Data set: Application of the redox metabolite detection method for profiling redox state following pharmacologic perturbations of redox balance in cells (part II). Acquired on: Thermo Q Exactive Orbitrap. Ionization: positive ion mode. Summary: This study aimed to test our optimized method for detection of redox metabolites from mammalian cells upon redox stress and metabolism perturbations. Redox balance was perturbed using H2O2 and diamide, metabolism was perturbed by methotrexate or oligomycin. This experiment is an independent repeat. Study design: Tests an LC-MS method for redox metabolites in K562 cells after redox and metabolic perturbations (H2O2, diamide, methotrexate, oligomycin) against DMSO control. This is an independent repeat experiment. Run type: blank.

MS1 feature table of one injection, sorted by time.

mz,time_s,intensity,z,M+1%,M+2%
115.095,1217,2.4e4,-,-,-
353.926,1217,2.3e4,-,-,-
205.143,1217,1.8e4,-,-,-
206.089,1220,3.7e4,-,-,-
181.939,1220,3.6e4,-,-,-
186.149,1220,3.4e4,-,-,-
418.860,1220,3.1e4,-,-,-
131.086,1220,3.0e4,-,-,-
305.251,1220,3.0e4,-,-,-
199.980,1220,3.0e4,-,-,-
165.091,1220,2.9e4,-,-,-
395.895,1220,2.7e4,-,-,-
464.144,1220,2.5e4,-,-,-
306.914,1220,2.5e4,-,-,-
225.091,1220,1.9e4,-,-,-
135.080,1222,4.0e4,-,-,-
200.201,1222,3.2e4,-,-,-
181.159,1222,2.8e4,-,-,-
476.198,1222,2.8e4,-,-,-
210.170,1222,2.3e4,-,-,-
362.877,1224,3.5e4,-,-,-
278.202,1224,3.5e4,-,-,-
255.232,1224,2.9e4,-,-,-
74.060,1224,2.8e4,-,-,-
251.200,1224,2.8e4,-,-,-
156.102,1224,2.7e4,-,-,-
87.044,1224,2.6e4,-,-,-
107.086,1224,2.3e4,-,-,-
251.070,1226,3.3e4,-,-,-
126.091,1226,3.1e4,-,-,-
177.112,1226,3.0e4,-,-,-
158.081,1226,3.0e4,-,-,-
178.123,1226,2.7e4,-,-,-
112.967,1226,2.7e4,-,-,-
100.039,1226,2.2e4,-,-,-
212.105,1228,3.2e4,-,-,-
225.148,1228,3.0e4,-,-,-
251.046,1228,2.9e4,-,-,-
136.112,1228,2.9e4,-,-,-
279.180,1228,2.9e4,-,-,-
371.101,1228,2.6e4,-,-,-
143.070,1228,2.1e4,-,-,-
153.993,1228,2.0e4,-,-,-
171.101,1230,4.4e4,-,-,-
215.164,1230,3.7e4,-,-,-
223.169,1230,3.6e4,-,-,-
624.234,1230,3.1e4,-,-,-
162.929,1230,3.0e4,-,-,-
220.182,1230,2.2e4,-,-,-
300.201,1233,3.1e4,-,-,-
206.067,1233,2.9e4,-,-,-
358.906,1233,2.9e4,-,-,-
234.134,1233,2.4e4,-,-,-
346.031,1235,4.0e4,-,-,-
173.017,1235,3.1e4,-,-,-
140.068,1235,2.4e4,-,-,-
283.175,1235,2.3e4,-,-,-
355.915,1235,2.2e4,-,-,-
226.159,1237,3.8e4,-,-,-
442.863,1237,3.4e4,-,-,-
380.875,1237,3.2e4,-,-,-
464.144,1237,3.1e4,-,-,-
125.060,1237,3.0e4,-,-,-
380.888,1237,2.7e4,-,-,-
157.134,1237,2.4e4,-,-,-
832.238,1237,2.3e4,-,-,-
167.143,1237,2.2e4,-,-,-
256.175,1237,2.0e4,-,-,-
200.128,1239,2.7e4,-,-,-
245.020,1239,2.2e4,-,-,-
211.133,1239,1.8e4,-,-,-
136.112,1241,2.6e4,-,-,-
200.201,1241,2.4e4,-,-,-
175.112,1241,2.4e4,-,-,-
193.122,1241,2.3e4,-,-,-
130.086,1241,2.1e4,-,-,-
136.076,1241,2.0e4,-,-,-
171.101,1244,4.3e4,-,-,-
179.128,1244,3.5e4,-,-,-
251.070,1244,3.3e4,-,-,-
252.003,1244,3.0e4,-,-,-
256.165,1244,2.8e4,-,-,-
202.144,1244,2.4e4,-,-,-
365.207,1244,2.3e4,-,-,-
222.946,1250,3.4e4,-,-,-
220.979,1250,2.6e4,-,-,-
371.315,1250,2.5e4,-,-,-
162.953,1250,2.2e4,-,-,-
171.101,1252,4.2e4,-,-,-
124.040,1252,1.9e4,-,-,-
